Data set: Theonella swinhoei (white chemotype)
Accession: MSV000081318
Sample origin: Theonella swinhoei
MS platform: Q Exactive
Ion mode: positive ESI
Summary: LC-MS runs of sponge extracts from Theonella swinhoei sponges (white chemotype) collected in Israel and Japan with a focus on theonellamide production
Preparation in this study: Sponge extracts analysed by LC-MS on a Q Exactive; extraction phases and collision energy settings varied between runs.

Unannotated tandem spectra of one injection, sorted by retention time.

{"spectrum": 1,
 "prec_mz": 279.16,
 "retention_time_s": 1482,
 "mz": [180.0025, 179.0000, 177.0047, 176.9846, 160.9894, 158.9738, 150.0266, 149.0233, 136.9532, 118.9428],
 "height": [6, 100, 4, 9, 46, 6, 7, 72, 14, 18]}

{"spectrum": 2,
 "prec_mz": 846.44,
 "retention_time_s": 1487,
 "mz": [829.6071, 828.6028, 784.5772, 740.5507, 696.5248, 652.4989, 608.4724, 564.4469, 227.2003, 175.0753],
 "height": [16, 28, 14, 18, 29, 30, 27, 19, 100, 16]}

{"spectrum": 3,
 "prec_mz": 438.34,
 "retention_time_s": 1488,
 "mz": [239.1438, 228.2038, 227.2004, 199.1692, 185.1535, 177.1121, 173.0594, 133.0860, 125.0000],
 "height": [6, 19, 100, 5, 4, 9, 9, 41, 4]}

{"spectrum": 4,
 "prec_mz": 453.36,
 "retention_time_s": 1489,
 "mz": [228.2037, 227.2004, 199.1692, 103.0757],
 "height": [18, 100, 19, 4]}

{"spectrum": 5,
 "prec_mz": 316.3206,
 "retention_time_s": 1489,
 "mz": [316.3205, 298.3097, 106.0866, 95.0860, 88.0762, 85.1018, 71.0863, 70.0658, 69.0706, 57.0707],
 "height": [100, 5, 45, 2, 20, 6, 9, 5, 2, 11]}

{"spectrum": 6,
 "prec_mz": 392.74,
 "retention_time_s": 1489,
 "mz": [227.2004, 167.0339, 150.0267, 149.0234],
 "height": [19, 6, 11, 100]}

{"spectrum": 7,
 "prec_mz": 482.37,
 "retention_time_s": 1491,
 "mz": [229.2059, 228.2038, 227.2004, 199.1691, 177.1120, 133.0860],
 "height": [6, 53, 100, 10, 3, 18]}

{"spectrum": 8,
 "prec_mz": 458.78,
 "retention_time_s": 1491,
 "mz": [319.1143, 231.0627, 227.2000, 213.0518, 177.1118, 169.0259, 133.0859, 124.9999, 119.0857, 98.9845],
 "height": [6, 5, 6, 7, 6, 46, 39, 100, 9, 8]}

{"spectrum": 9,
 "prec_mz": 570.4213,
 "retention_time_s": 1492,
 "mz": [228.2039, 227.2004, 199.1691, 133.0860, 113.0600, 89.0603, 85.1018, 71.0862, 59.0499, 57.0707],
 "height": [23, 100, 3, 8, 5, 26, 4, 5, 4, 4]}

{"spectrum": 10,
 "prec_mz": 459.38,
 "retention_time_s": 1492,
 "mz": [319.1152, 257.0782, 231.0621, 213.0521, 177.1119, 169.0260, 133.0860, 125.0000, 119.0857, 98.9846],
 "height": [5, 5, 4, 9, 5, 48, 35, 100, 11, 9]}

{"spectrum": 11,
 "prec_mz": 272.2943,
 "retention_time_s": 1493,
 "mz": [272.2945, 95.0861, 90.0555, 85.1018, 81.0705, 71.0863, 69.0706, 62.0608, 58.0660, 57.0707],
 "height": [100, 27, 34, 43, 20, 72, 23, 51, 23, 81]}

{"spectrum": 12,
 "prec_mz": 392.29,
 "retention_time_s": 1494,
 "mz": [227.2004, 167.0339, 150.0266, 149.0233],
 "height": [21, 6, 10, 100]}

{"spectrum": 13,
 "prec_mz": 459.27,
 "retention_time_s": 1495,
 "mz": [319.1147, 275.0887, 231.0621, 213.0525, 177.1125, 169.0261, 133.0860, 125.0000, 119.0858, 98.9847],
 "height": [6, 5, 5, 8, 5, 47, 37, 100, 9, 7]}

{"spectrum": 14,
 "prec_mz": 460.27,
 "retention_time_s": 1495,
 "mz": [359.0279, 319.1143, 227.2007, 213.0522, 169.0260, 133.0860, 125.0000, 119.0859, 117.0912, 98.9846],
 "height": [21, 5, 6, 8, 43, 34, 100, 7, 5, 9]}

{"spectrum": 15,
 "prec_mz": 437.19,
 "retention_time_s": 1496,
 "mz": [437.1899, 228.2036, 227.2003, 199.1691],
 "height": [11, 16, 100, 6]}

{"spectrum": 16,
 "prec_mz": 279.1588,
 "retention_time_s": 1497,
 "mz": [180.0024, 179.0001, 176.9846, 160.9895, 150.0266, 149.0233, 136.9532, 118.9428, 90.9482, 57.0707],
 "height": [6, 94, 8, 44, 10, 100, 36, 46, 8, 18]}

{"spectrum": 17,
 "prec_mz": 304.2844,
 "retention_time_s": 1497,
 "mz": [304.2843, 256.2633, 157.0860, 122.0815, 113.0601, 111.1172, 111.0445, 74.0608, 71.0863, 57.0707],
 "height": [67, 52, 100, 66, 63, 43, 87, 40, 46, 41]}

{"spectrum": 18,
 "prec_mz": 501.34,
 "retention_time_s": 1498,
 "mz": [501.3395, 228.2037, 227.2001, 213.0521, 200.1727, 199.1693, 169.0260, 133.0860, 125.0000, 113.0601],
 "height": [100, 4, 3, 3, 3, 3, 15, 10, 30, 3]}

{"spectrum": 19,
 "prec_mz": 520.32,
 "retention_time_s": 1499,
 "mz": [503.2980, 300.0620, 299.0615, 257.0783, 213.0522, 177.1121, 169.0260, 167.0556, 133.0860, 125.0000],
 "height": [19, 19, 58, 16, 21, 17, 72, 18, 55, 100]}

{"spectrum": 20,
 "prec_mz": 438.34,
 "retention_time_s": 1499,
 "mz": [228.2039, 227.2005, 199.1694, 177.1121, 133.0860, 125.0000, 113.0602],
 "height": [28, 100, 7, 9, 39, 4, 4]}

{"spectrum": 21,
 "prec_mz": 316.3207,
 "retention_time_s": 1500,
 "mz": [316.3207, 298.3100, 227.2005, 106.0866, 95.0861, 88.0763, 85.1018, 71.0863, 70.0659, 57.0707],
 "height": [100, 6, 3, 41, 3, 19, 5, 8, 5, 8]}

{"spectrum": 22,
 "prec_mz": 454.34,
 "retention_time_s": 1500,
 "mz": [228.2039, 227.2005, 199.1694, 103.0759, 89.0603],
 "height": [22, 100, 13, 5, 4]}

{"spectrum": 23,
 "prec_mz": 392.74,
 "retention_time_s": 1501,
 "mz": [227.2005, 167.0339, 150.0267, 149.0234, 89.0603],
 "height": [21, 6, 11, 100, 3]}

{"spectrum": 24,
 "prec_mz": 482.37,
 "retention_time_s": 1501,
 "mz": [229.2056, 228.2039, 227.2005, 199.1692, 177.1123, 133.0860],
 "height": [5, 42, 100, 8, 4, 23]}

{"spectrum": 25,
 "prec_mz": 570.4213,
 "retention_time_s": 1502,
 "mz": [228.2038, 227.2005, 133.0860, 113.0600, 89.0603, 87.0447, 85.1018, 71.0863, 59.0499, 57.0707],
 "height": [24, 100, 8, 5, 27, 4, 4, 4, 4, 4]}

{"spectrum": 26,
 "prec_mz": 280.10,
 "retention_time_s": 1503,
 "mz": [180.0025, 179.0001, 176.9845, 160.9895, 150.0267, 149.0233, 136.9532, 135.0806, 118.9428, 95.0861],
 "height": [7, 100, 6, 40, 8, 81, 15, 9, 18, 5]}

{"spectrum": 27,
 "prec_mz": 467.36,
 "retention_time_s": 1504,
 "mz": [458.3845, 432.3695, 414.3572, 388.3427, 370.3299, 344.3161, 228.2038, 227.2004, 133.0860, 113.0600],
 "height": [10, 9, 7, 10, 6, 11, 20, 100, 33, 6]}

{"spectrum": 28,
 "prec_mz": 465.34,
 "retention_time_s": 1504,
 "mz": [361.0265, 360.0280, 228.2038, 227.2004, 133.0860, 117.0910, 113.0599],
 "height": [4, 4, 16, 100, 18, 3, 3]}

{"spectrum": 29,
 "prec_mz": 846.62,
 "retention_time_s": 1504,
 "mz": [846.6148, 829.6039, 828.6033, 696.5252, 653.5016, 652.4987, 609.4759, 608.4728, 564.4457, 227.2004],
 "height": [40, 10, 20, 13, 10, 25, 9, 21, 11, 100]}

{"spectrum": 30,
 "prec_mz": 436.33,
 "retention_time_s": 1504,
 "mz": [228.2036, 227.2004, 199.1692, 120.0891, 119.0857],
 "height": [11, 100, 5, 3, 5]}

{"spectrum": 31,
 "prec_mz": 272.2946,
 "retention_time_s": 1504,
 "mz": [272.2942, 95.0860, 90.0555, 85.1017, 81.0705, 71.0863, 69.0706, 62.0608, 58.0659, 57.0707],
 "height": [87, 29, 39, 50, 22, 88, 29, 49, 22, 100]}

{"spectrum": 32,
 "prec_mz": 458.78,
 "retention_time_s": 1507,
 "mz": [319.1147, 275.0889, 257.0776, 213.0520, 177.1122, 169.0260, 133.0860, 124.9999, 119.0857, 98.9846],
 "height": [7, 5, 5, 8, 6, 47, 36, 100, 13, 9]}

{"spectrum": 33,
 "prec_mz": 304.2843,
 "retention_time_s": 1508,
 "mz": [304.2843, 256.2632, 157.0859, 122.0814, 113.0600, 111.1172, 111.0444, 74.0607, 71.0863, 57.0707],
 "height": [95, 60, 100, 83, 60, 45, 90, 46, 57, 55]}

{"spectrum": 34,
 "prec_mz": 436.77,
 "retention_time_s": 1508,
 "mz": [228.2036, 227.2003, 199.1690, 120.0890, 119.0857],
 "height": [12, 100, 3, 4, 6]}

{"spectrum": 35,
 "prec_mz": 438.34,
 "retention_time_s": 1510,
 "mz": [229.2051, 228.2037, 227.2004, 199.1693, 177.1121, 133.0860, 125.0000],
 "height": [4, 37, 100, 10, 8, 40, 4]}

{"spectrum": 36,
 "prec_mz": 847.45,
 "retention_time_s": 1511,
 "mz": [828.6028, 697.5276, 696.5247, 653.5023, 652.4990, 609.4753, 608.4729, 564.4463, 458.3834, 227.2003],
 "height": [16, 13, 30, 22, 47, 18, 42, 21, 15, 100]}

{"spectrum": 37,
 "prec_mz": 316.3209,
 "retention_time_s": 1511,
 "mz": [316.3207, 298.3099, 106.0866, 95.0860, 88.0763, 85.1018, 71.0863, 70.0659, 69.0706, 57.0707],
 "height": [100, 4, 46, 2, 19, 7, 9, 5, 2, 11]}

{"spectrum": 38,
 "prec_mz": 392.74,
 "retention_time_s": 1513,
 "mz": [227.2004, 167.0338, 150.0266, 149.0233, 125.0000, 89.0603],
 "height": [26, 6, 11, 100, 3, 4]}

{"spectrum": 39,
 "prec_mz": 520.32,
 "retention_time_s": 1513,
 "mz": [503.2979, 363.1412, 300.0622, 299.0615, 257.0782, 213.0522, 177.1121, 169.0260, 133.0860, 125.0000],
 "height": [19, 12, 13, 40, 16, 19, 16, 75, 51, 100]}

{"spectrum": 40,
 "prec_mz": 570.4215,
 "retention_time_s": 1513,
 "mz": [228.2038, 227.2004, 199.1693, 133.0860, 113.0600, 89.0603, 87.0446, 85.1018, 71.0863, 59.0500],
 "height": [24, 100, 4, 7, 4, 27, 4, 4, 4, 4]}

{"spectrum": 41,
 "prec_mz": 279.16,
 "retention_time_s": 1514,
 "mz": [180.0025, 179.0000, 176.9844, 160.9894, 158.9739, 150.0266, 149.0233, 136.9532, 135.0805, 118.9428],
 "height": [6, 99, 11, 42, 8, 10, 100, 13, 11, 18]}

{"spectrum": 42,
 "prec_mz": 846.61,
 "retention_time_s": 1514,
 "mz": [846.6141, 740.5513, 696.5246, 653.5029, 652.4989, 609.4759, 608.4727, 564.4462, 458.3835, 227.2003],
 "height": [90, 24, 55, 42, 100, 32, 84, 33, 27, 57]}

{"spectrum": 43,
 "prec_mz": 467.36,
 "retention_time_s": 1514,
 "mz": [458.3834, 432.3703, 414.3573, 388.3424, 344.3164, 228.2039, 227.2004, 177.1123, 133.0860, 113.0600],
 "height": [4, 3, 3, 5, 3, 20, 100, 4, 28, 4]}

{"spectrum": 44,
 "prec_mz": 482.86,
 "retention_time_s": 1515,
 "mz": [228.2036, 227.2003, 199.1691, 177.1120, 133.0859, 117.0912],
 "height": [27, 100, 6, 6, 26, 5]}

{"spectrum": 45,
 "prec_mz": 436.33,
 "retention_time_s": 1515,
 "mz": [228.2036, 227.2003, 199.1692, 120.0891, 119.0858],
 "height": [13, 100, 3, 5, 7]}

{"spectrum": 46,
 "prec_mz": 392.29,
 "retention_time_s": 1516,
 "mz": [227.2003, 167.0338, 150.0266, 149.0233, 125.0000, 89.0602],
 "height": [25, 6, 10, 100, 4, 4]}

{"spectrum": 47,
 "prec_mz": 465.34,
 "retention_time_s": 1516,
 "mz": [361.0262, 360.0288, 359.0280, 228.2038, 227.2004, 171.1380, 133.0860],
 "height": [6, 6, 3, 16, 100, 4, 17]}

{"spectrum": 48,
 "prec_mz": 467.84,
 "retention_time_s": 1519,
 "mz": [282.2783, 228.2037, 227.2004, 199.1690, 177.1119, 171.1378, 133.0860, 119.0856, 113.0601, 103.0757],
 "height": [4, 27, 100, 6, 6, 4, 37, 6, 5, 5]}

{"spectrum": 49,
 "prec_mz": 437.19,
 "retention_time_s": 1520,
 "mz": [437.1926, 228.2037, 227.2004, 119.0858],
 "height": [27, 16, 100, 3]}

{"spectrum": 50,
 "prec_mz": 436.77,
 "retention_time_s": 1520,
 "mz": [228.2037, 227.2005, 120.0891, 119.0858],
 "height": [15, 100, 5, 8]}

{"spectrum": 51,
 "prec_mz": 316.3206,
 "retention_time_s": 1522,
 "mz": [316.3207, 298.3100, 106.0867, 95.0862, 88.0763, 85.1018, 71.0863, 70.0659, 69.0707, 57.0707],
 "height": [100, 5, 46, 2, 19, 6, 9, 5, 2, 11]}

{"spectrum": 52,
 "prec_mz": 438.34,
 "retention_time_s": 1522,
 "mz": [228.2038, 227.2004, 199.1693, 177.1121, 133.0860, 125.0000],
 "height": [31, 100, 4, 7, 38, 4]}

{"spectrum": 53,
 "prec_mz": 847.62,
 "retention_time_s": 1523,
 "mz": [847.6119, 740.5498, 697.5303, 696.5233, 652.5006, 608.4739, 416.2157, 415.2115, 281.1379, 227.2011],
 "height": [19, 29, 20, 37, 25, 26, 22, 73, 100, 32]}

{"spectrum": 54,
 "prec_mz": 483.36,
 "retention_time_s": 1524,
 "mz": [229.2060, 228.2038, 227.2005, 199.1696, 177.1121, 133.0860, 117.0913, 115.0757],
 "height": [3, 18, 100, 7, 6, 31, 9, 3]}

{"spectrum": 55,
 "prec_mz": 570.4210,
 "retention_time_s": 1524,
 "mz": [228.2038, 227.2005, 199.1694, 133.0861, 113.0601, 89.0603, 85.1019, 71.0863, 59.0500, 57.0707],
 "height": [25, 100, 5, 8, 3, 26, 4, 4, 4, 3]}

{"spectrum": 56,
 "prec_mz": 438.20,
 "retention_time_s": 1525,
 "mz": [438.1965, 229.2061, 228.2038, 227.2004, 199.1694, 177.1124, 133.0859, 124.9997],
 "height": [33, 6, 51, 100, 12, 7, 32, 4]}

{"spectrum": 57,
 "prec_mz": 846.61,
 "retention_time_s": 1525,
 "mz": [846.6140, 741.5536, 740.5532, 697.5270, 696.5251, 652.4988, 416.2131, 415.2116, 281.1380, 227.2001],
 "height": [44, 25, 52, 21, 37, 31, 20, 70, 100, 29]}

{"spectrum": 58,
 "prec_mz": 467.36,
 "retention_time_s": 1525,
 "mz": [458.3816, 432.3696, 388.3423, 376.3055, 344.3157, 332.2788, 228.2039, 227.2004, 199.1698, 133.0860],
 "height": [5, 6, 7, 7, 9, 6, 19, 100, 5, 29]}

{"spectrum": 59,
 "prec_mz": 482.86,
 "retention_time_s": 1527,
 "mz": [228.2038, 227.2004, 199.1692, 177.1122, 133.0860, 117.0913, 115.0755],
 "height": [24, 100, 7, 5, 26, 9, 4]}

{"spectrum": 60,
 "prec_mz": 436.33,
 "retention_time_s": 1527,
 "mz": [228.2037, 227.2004, 136.0838, 135.0804, 121.0925, 120.0891, 119.0858],
 "height": [12, 100, 6, 7, 3, 13, 19]}

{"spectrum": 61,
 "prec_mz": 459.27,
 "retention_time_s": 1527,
 "mz": [457.3130, 319.1140, 213.0520, 177.1126, 169.0260, 135.0805, 133.0860, 125.0000, 119.0857, 98.9846],
 "height": [19, 5, 8, 5, 48, 6, 37, 100, 28, 9]}

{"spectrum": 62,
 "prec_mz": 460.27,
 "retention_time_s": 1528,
 "mz": [359.0277, 319.1143, 227.2000, 213.0521, 169.0260, 135.0804, 133.0860, 125.0000, 119.0857, 98.9846],
 "height": [22, 6, 5, 8, 45, 6, 33, 100, 22, 7]}

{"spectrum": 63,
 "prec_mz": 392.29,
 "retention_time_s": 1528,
 "mz": [227.2003, 167.0338, 150.0265, 149.0232, 124.9999, 89.0602],
 "height": [25, 6, 10, 100, 4, 4]}

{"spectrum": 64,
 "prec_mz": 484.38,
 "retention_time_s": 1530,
 "mz": [425.1383, 228.2038, 227.2005, 177.1120, 175.1328, 133.0860, 117.0912, 115.0758],
 "height": [4, 22, 100, 7, 3, 36, 12, 4]}

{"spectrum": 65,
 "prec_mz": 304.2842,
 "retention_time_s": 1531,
 "mz": [304.2842, 256.2632, 157.0859, 122.0814, 113.0600, 111.1171, 111.0444, 74.0607, 71.0863, 57.0707],
 "height": [74, 53, 100, 68, 50, 44, 84, 40, 48, 43]}

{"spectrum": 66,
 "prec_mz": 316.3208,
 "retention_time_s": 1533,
 "mz": [316.3206, 298.3102, 107.0911, 106.0866, 95.0861, 88.0763, 85.1018, 71.0863, 70.0659, 57.0707],
 "height": [100, 5, 2, 44, 3, 20, 6, 9, 5, 11]}

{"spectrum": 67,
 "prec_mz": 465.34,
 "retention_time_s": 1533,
 "mz": [361.0258, 360.0284, 359.0269, 228.2039, 227.2004, 177.1125, 171.1379, 133.0860],
 "height": [8, 7, 3, 16, 100, 3, 8, 19]}

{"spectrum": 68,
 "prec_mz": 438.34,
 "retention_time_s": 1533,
 "mz": [311.1290, 229.2077, 228.2039, 227.2004, 199.1693, 177.1122, 133.0860, 125.0000],
 "height": [4, 3, 33, 100, 6, 9, 40, 5]}

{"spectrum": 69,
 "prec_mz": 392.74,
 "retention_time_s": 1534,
 "mz": [227.2004, 199.1694, 167.0339, 150.0266, 149.0233, 125.0001, 89.0603],
 "height": [25, 4, 5, 11, 100, 3, 4]}

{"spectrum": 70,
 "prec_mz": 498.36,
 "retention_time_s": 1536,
 "mz": [228.2038, 227.2005, 199.1693],
 "height": [21, 100, 11]}

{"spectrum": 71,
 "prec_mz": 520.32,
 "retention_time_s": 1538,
 "mz": [503.2977, 363.1414, 299.0615, 257.0784, 213.0523, 177.1122, 169.0260, 167.0556, 133.0860, 125.0000],
 "height": [19, 11, 27, 16, 20, 17, 78, 10, 49, 100]}

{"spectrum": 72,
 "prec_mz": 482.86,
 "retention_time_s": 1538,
 "mz": [229.2057, 228.2038, 227.2003, 199.1691, 177.1121, 133.0859, 117.0913, 115.0757],
 "height": [4, 27, 100, 9, 5, 27, 10, 4]}

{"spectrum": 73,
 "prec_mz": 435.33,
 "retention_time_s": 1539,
 "mz": [228.2038, 227.2004, 199.1692, 136.0838, 135.0805, 125.0000, 120.0891, 119.0858, 107.0859],
 "height": [17, 100, 4, 10, 15, 4, 22, 38, 3]}

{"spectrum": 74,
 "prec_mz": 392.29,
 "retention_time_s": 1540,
 "mz": [227.2004, 167.0338, 150.0266, 149.0233, 125.0000, 89.0603],
 "height": [25, 6, 11, 100, 5, 4]}

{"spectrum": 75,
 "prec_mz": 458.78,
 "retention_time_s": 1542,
 "mz": [319.1153, 257.0786, 231.0631, 213.0523, 177.1124, 169.0261, 133.0861, 125.0001, 119.0859, 98.9847],
 "height": [6, 5, 5, 10, 6, 50, 37, 100, 8, 9]}

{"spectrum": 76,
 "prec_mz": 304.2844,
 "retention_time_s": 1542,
 "mz": [304.2843, 256.2634, 157.0860, 122.0814, 113.0600, 111.1172, 111.0444, 74.0608, 71.0863, 57.0707],
 "height": [68, 47, 100, 64, 51, 45, 84, 35, 47, 42]}

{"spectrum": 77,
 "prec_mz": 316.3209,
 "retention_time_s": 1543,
 "mz": [316.3206, 298.3096, 106.0866, 95.0859, 88.0762, 85.1018, 81.0704, 71.0863, 70.0659, 57.0707],
 "height": [100, 5, 41, 4, 18, 7, 4, 10, 5, 12]}

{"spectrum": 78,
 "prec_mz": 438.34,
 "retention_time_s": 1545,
 "mz": [229.2056, 228.2039, 227.2005, 199.1694, 177.1121, 133.0861, 125.0001],
 "height": [5, 45, 100, 11, 7, 31, 5]}

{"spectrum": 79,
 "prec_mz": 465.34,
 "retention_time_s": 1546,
 "mz": [361.0257, 360.0286, 359.0278, 228.2038, 227.2003, 177.1120, 171.1378, 169.0262, 133.0860, 125.0000],
 "height": [7, 7, 4, 16, 100, 3, 13, 3, 20, 5]}

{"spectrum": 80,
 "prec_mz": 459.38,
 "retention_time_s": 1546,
 "mz": [457.3134, 319.1152, 257.0784, 227.2004, 213.0521, 177.1120, 169.0260, 133.0860, 125.0000, 98.9847],
 "height": [8, 6, 5, 5, 8, 5, 48, 34, 100, 8]}

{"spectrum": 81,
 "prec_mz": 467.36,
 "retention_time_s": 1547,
 "mz": [228.2039, 227.2004, 199.1695, 177.1124, 169.0263, 133.0860, 125.0000, 113.0600, 109.1015, 103.0759],
 "height": [18, 100, 5, 4, 3, 28, 6, 3, 3, 5]}

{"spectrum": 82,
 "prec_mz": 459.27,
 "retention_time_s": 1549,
 "mz": [457.3130, 319.1162, 231.0625, 213.0522, 177.1123, 169.0260, 133.0860, 129.0430, 125.0000, 98.9846],
 "height": [35, 6, 5, 10, 6, 49, 37, 6, 100, 10]}

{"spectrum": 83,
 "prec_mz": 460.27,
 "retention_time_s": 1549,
 "mz": [359.0281, 319.1151, 227.2001, 213.0522, 177.1125, 169.0259, 133.0860, 125.0000, 109.1016, 98.9846],
 "height": [11, 5, 6, 8, 5, 46, 35, 100, 5, 10]}

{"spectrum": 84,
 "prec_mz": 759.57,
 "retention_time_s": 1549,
 "mz": [759.5648, 740.5505, 653.5013, 652.4986, 608.4728, 564.4464, 520.4199, 476.3935, 228.2036, 227.2003],
 "height": [14, 10, 9, 17, 12, 10, 13, 7, 12, 100]}

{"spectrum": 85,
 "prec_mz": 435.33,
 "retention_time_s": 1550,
 "mz": [228.2038, 227.2004, 199.1692, 169.0260, 136.0839, 135.0805, 133.0860, 125.0000, 120.0891, 119.0858],
 "height": [18, 100, 4, 3, 5, 8, 3, 5, 11, 19]}

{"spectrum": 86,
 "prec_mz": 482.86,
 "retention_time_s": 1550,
 "mz": [228.2037, 227.2004, 199.1692, 184.0734, 177.1121, 133.0860, 125.0001, 117.0913, 115.0757],
 "height": [24, 100, 7, 4, 6, 26, 4, 9, 3]}

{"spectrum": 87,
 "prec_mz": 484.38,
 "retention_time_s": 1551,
 "mz": [425.1370, 228.2039, 227.2005, 184.0734, 177.1120, 133.0860, 117.0913, 115.0756],
 "height": [4, 21, 100, 4, 7, 38, 9, 4]}

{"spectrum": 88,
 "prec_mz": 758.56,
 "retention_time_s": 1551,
 "mz": [758.5623, 741.5540, 740.5517, 696.5250, 652.4991, 608.4737, 564.4463, 520.4211, 476.3936, 227.2005],
 "height": [29, 7, 15, 8, 15, 10, 11, 13, 8, 100]}

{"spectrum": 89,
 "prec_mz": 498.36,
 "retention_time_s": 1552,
 "mz": [228.2037, 227.2004, 199.1692],
 "height": [20, 100, 11]}

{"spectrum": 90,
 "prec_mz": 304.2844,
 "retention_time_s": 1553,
 "mz": [304.2843, 256.2632, 157.0860, 122.0814, 113.0600, 111.1172, 111.0444, 74.0607, 71.0863, 57.0707],
 "height": [64, 51, 100, 59, 47, 43, 87, 32, 47, 36]}

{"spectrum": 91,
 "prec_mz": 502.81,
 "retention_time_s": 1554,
 "mz": [257.0782, 213.0521, 177.1125, 169.0260, 133.0860, 129.0431, 125.0000, 119.0859, 117.0913, 107.0302],
 "height": [7, 9, 7, 49, 24, 7, 100, 6, 3, 8]}

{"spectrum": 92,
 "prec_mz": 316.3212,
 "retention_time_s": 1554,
 "mz": [316.3207, 298.3100, 109.1014, 106.0867, 95.0860, 88.0763, 85.1018, 71.0863, 70.0659, 57.0707],
 "height": [100, 4, 2, 43, 3, 19, 6, 10, 5, 10]}

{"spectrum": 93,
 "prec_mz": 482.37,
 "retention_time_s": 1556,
 "mz": [228.2038, 227.2004, 199.1692, 184.0733, 177.1122, 169.0262, 133.0860, 125.0000, 117.0913, 107.0302],
 "height": [24, 100, 7, 5, 5, 5, 23, 10, 7, 5]}

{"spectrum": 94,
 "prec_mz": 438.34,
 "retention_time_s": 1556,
 "mz": [357.2606, 228.2038, 227.2004, 199.1691, 177.1121, 169.0261, 133.0860, 129.0431, 125.0000, 107.0302],
 "height": [4, 28, 100, 6, 9, 6, 43, 5, 13, 5]}

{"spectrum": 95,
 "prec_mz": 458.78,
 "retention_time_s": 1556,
 "mz": [319.1148, 257.0782, 213.0519, 169.0260, 151.0560, 133.0860, 129.0430, 125.0000, 107.0301, 98.9846],
 "height": [6, 5, 10, 47, 5, 33, 9, 100, 9, 10]}

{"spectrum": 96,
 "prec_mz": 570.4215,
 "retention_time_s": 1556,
 "mz": [228.2038, 227.2004, 199.1692, 133.0860, 89.0603, 87.0446, 85.1018, 71.0863, 59.0500, 57.0707],
 "height": [26, 100, 9, 8, 27, 4, 4, 5, 5, 5]}

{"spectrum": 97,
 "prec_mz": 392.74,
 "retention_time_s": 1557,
 "mz": [227.2004, 199.1692, 169.0260, 167.0340, 150.0267, 149.0233, 133.0860, 129.0430, 125.0000, 89.0603],
 "height": [43, 3, 5, 6, 11, 100, 4, 4, 9, 9]}

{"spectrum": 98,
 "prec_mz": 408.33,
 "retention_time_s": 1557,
 "mz": [376.3047, 228.2037, 227.2003, 199.1692, 149.0233, 133.0861, 125.0000, 89.0603],
 "height": [4, 16, 100, 31, 28, 4, 4, 13]}

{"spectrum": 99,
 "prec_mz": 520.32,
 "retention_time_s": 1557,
 "mz": [503.2975, 363.1412, 299.0614, 275.0887, 257.0780, 213.0522, 177.1122, 169.0260, 133.0860, 125.0000],
 "height": [18, 12, 22, 8, 15, 20, 16, 74, 40, 100]}

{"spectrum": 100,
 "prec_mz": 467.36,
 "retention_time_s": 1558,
 "mz": [228.2038, 227.2005, 199.1694, 177.1122, 133.0860, 125.0000, 109.1015],
 "height": [19, 100, 3, 4, 25, 5, 3]}

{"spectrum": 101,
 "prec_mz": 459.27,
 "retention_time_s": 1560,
 "mz": [457.3126, 257.0777, 213.0522, 177.1118, 169.0259, 133.0860, 129.0430, 124.9999, 107.0301, 98.9846],
 "height": [5, 5, 9, 5, 46, 31, 9, 100, 10, 10]}

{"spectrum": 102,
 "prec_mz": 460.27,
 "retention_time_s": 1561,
 "mz": [359.0275, 213.0521, 177.1122, 169.0260, 151.0558, 133.0860, 129.0430, 125.0000, 107.0301, 98.9846],
 "height": [9, 9, 5, 48, 7, 32, 9, 100, 12, 12]}

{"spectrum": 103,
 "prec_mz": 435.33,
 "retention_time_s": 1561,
 "mz": [228.2037, 227.2004, 169.0260, 151.0559, 133.0860, 129.0430, 125.0000, 120.0891, 119.0858, 107.0301],
 "height": [17, 100, 11, 7, 8, 13, 23, 9, 17, 12]}

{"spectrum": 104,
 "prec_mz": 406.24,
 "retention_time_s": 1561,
 "mz": [227.2004, 169.0260, 149.0233, 133.0860, 129.0430, 125.0000, 107.0301, 98.9847, 89.0603, 85.1018],
 "height": [100, 10, 11, 6, 6, 22, 8, 4, 16, 3]}

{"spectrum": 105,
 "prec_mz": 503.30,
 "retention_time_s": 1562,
 "mz": [501.3394, 257.0779, 213.0520, 177.1127, 169.0259, 133.0860, 125.0000, 119.0858, 117.0912, 107.0298],
 "height": [32, 5, 8, 6, 47, 23, 100, 6, 4, 5]}

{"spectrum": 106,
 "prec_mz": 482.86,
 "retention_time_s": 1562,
 "mz": [425.1381, 228.2039, 227.2005, 199.1692, 184.0735, 177.1122, 169.0260, 133.0860, 125.0000, 117.0913],
 "height": [4, 22, 100, 8, 5, 6, 5, 27, 10, 6]}

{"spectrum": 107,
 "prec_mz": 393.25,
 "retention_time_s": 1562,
 "mz": [228.2037, 227.2005, 169.0261, 167.0339, 150.0267, 149.0234, 133.0860, 129.0431, 125.0000, 89.0603],
 "height": [7, 51, 6, 5, 12, 100, 5, 4, 13, 11]}

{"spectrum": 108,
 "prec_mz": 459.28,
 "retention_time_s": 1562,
 "mz": [457.3142, 319.1147, 213.0522, 169.0260, 151.0559, 133.0860, 129.0430, 125.0000, 107.0301, 98.9847],
 "height": [6, 5, 9, 49, 6, 32, 10, 100, 10, 9]}

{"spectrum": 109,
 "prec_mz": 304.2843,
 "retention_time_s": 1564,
 "mz": [304.2842, 256.2632, 157.0859, 122.0814, 113.0600, 111.1172, 111.0444, 74.0607, 71.0863, 57.0707],
 "height": [64, 51, 100, 65, 49, 49, 88, 36, 48, 42]}

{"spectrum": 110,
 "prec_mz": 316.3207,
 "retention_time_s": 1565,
 "mz": [316.3207, 298.3098, 106.0867, 95.0861, 88.0763, 85.1018, 81.0705, 71.0863, 70.0659, 57.0707],
 "height": [100, 5, 42, 2, 19, 6, 2, 9, 5, 10]}

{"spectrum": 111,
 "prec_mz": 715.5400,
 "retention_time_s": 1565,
 "mz": [715.5382, 697.5285, 696.5247, 652.4982, 520.4201, 502.4081, 476.3939, 458.3835, 228.2035, 227.2002],
 "height": [11, 9, 18, 10, 9, 5, 8, 6, 11, 100]}

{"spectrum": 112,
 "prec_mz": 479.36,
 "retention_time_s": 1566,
 "mz": [401.2873, 228.2037, 227.2004, 199.1692, 169.0259, 133.0860, 129.0430, 125.0000, 107.0301, 103.0757],
 "height": [5, 17, 100, 10, 5, 4, 5, 10, 5, 4]}

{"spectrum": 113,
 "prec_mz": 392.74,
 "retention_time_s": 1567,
 "mz": [228.2038, 227.2003, 169.0260, 150.0266, 149.0233, 133.0860, 129.0430, 125.0000, 107.0301, 89.0602],
 "height": [6, 51, 10, 10, 100, 8, 7, 20, 7, 17]}

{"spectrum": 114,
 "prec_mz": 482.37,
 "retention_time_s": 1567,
 "mz": [425.1366, 401.2870, 228.2037, 227.2003, 199.1691, 184.0732, 177.1121, 133.0860, 124.9999, 117.0913],
 "height": [4, 4, 25, 100, 9, 6, 5, 23, 7, 5]}

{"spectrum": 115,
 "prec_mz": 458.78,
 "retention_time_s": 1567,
 "mz": [319.1146, 257.0778, 213.0520, 177.1119, 169.0259, 133.0860, 129.0429, 125.0000, 107.0302, 98.9845],
 "height": [6, 5, 8, 5, 48, 33, 9, 100, 6, 9]}

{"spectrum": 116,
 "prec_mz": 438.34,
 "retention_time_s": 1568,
 "mz": [228.2038, 227.2003, 177.1120, 169.0258, 151.0558, 133.0860, 129.0430, 124.9999, 107.0301, 98.9846],
 "height": [26, 100, 10, 17, 8, 47, 16, 36, 14, 7]}

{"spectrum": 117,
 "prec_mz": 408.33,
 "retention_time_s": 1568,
 "mz": [228.2036, 227.2003, 199.1691, 149.0232, 125.0000, 89.0603],
 "height": [17, 100, 16, 11, 5, 5]}

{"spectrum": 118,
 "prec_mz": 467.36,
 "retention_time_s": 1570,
 "mz": [228.2039, 227.2004, 177.1122, 169.0260, 151.0558, 133.0860, 129.0432, 125.0000, 109.1016, 107.0301],
 "height": [19, 100, 5, 10, 8, 29, 10, 15, 5, 8]}
